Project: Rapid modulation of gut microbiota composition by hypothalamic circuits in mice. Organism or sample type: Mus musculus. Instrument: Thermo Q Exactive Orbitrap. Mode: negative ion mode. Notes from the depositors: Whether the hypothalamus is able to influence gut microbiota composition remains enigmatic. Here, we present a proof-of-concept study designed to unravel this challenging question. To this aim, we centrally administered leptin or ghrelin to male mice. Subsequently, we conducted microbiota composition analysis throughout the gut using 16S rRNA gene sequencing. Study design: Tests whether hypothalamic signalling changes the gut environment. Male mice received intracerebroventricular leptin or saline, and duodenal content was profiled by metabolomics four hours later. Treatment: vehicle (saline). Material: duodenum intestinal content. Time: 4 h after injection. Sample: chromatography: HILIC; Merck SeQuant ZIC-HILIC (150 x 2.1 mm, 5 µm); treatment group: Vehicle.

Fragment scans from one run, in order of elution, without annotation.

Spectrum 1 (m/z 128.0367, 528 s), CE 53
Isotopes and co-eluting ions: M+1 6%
large: 128.0368 | medium: 122.2696 63.7848 82.0305 110.9440 114.3748 74.8698 90.6169 51.6074 53.3692

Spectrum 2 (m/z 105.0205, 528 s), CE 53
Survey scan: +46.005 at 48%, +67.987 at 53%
large: 105.0207 72.9934 59.0140 75.0094 | medium: 65.0904

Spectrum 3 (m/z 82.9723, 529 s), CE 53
large: 63.6465 74.5492 60.5489 64.2230 66.9592 59.8123 71.5544 57.5961

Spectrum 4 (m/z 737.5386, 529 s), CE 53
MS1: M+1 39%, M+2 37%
large: 78.9594 | small: 168.0442 687.5468 737.5408

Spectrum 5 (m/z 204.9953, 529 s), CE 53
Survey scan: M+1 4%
large: 167.0225 124.0167 | medium: 69.0095 91.9894 195.8924 144.1646 96.0211 89.8701 70.0125 84.9216

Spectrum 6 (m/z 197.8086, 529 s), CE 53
large: 162.8408 160.8435 197.8095 | medium: 91.9921 126.1216 176.9680 51.0537

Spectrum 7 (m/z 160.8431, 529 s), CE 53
large: 160.8434 91.9922 | medium: 107.6535 91.9872 92.2920 60.6682 59.1942 67.6527

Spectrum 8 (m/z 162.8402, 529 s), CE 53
large: 162.8406 91.9930 | medium: 67.0382 91.9882 78.0793 123.9663 74.9435

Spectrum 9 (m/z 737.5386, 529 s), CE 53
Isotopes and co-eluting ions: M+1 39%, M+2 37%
large: 78.9595 | small: 91.9915 688.5521

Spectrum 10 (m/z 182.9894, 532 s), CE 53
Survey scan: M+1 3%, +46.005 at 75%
large: 68.9959 112.9871

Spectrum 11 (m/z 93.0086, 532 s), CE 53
large: 93.0102 65.0148 86.0725 77.0833

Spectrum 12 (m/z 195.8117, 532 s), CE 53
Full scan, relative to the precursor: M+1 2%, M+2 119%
large: 160.8435 | medium: 195.8122 | small: 91.9901 129.9949

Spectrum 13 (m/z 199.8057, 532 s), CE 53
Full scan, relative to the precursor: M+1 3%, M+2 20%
large: 199.8061 162.8401 164.8374 | medium: 91.9935 91.9884 81.9224 106.1171 80.0564

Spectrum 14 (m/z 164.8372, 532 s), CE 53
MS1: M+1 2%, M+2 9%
large: 164.8372 | medium: 91.9921 | small: 57.9527 62.9367

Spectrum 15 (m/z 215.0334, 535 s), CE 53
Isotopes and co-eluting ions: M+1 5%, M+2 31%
large: 91.9887 91.9940 107.0929 94.0775 200.9410 51.0820

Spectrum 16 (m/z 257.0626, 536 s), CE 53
large: 220.8455 91.9894 257.0630 91.9946 184.8551 96.0543 83.9975

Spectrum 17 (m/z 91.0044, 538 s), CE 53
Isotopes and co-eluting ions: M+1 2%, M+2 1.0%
large: 57.3519 53.1291 61.2348 55.7502

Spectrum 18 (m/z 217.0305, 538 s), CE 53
large: 181.0727 59.0138 88.0023 60.9571 84.9738 199.1587 71.0141 64.8973 67.9104 62.9121

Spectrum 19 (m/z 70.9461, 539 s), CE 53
large: 53.0032 66.5127 57.0464 66.5926 56.1868 55.2681

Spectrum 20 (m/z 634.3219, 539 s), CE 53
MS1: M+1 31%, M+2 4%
large: 634.3229 91.9939 73.0410 | medium: 112.0533 186.1259 91.9879 211.1217 238.7307 164.0741 95.0260 83.0257 172.1099 330.0573 150.1759 110.0407 113.0375

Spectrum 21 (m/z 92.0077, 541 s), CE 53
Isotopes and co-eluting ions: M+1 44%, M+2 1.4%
large: 59.2553 70.7623 53.7807

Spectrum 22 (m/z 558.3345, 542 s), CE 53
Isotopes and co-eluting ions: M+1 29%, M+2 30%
large: 78.9595 284.2679 509.3447 | medium: 283.2644 | small: 91.9895 224.0700 282.2523 91.9951 168.0447

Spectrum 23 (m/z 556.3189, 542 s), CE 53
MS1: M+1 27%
large: 78.9595 281.2488 506.3247 556.3187 | medium: 91.9891 279.2346 | small: 403.7440 326.6571 504.3062 370.3163 224.0700 195.7970

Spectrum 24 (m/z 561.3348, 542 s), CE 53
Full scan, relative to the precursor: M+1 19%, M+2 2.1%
large: 78.9594 284.2681 283.2650 561.3367 | medium: 509.3449 91.9932 | small: 283.2380 91.9881 76.9056 105.9036

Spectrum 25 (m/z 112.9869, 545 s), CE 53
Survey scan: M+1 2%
large: 68.9958 | small: 112.9872 91.9903

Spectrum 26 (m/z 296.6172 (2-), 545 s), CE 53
large: 96.9611 79.9578 | medium: 496.2740 296.6171 80.9656 106.9821 | small: 124.0086 95.9531

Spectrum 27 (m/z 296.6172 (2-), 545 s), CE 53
large: 96.9611 79.9578 | medium: 496.2744 296.6176 497.2779 80.9656 | small: 106.9821 124.0088 95.9532

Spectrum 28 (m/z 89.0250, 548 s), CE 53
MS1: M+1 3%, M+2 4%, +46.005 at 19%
large: 89.0251 | small: 71.0141 87.0093

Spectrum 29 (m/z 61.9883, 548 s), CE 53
large: 61.9883

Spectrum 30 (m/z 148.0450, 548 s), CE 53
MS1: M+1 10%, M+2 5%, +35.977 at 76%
large: 91.9895 134.3534 112.0069 144.7569 | medium: 54.6475 76.1363
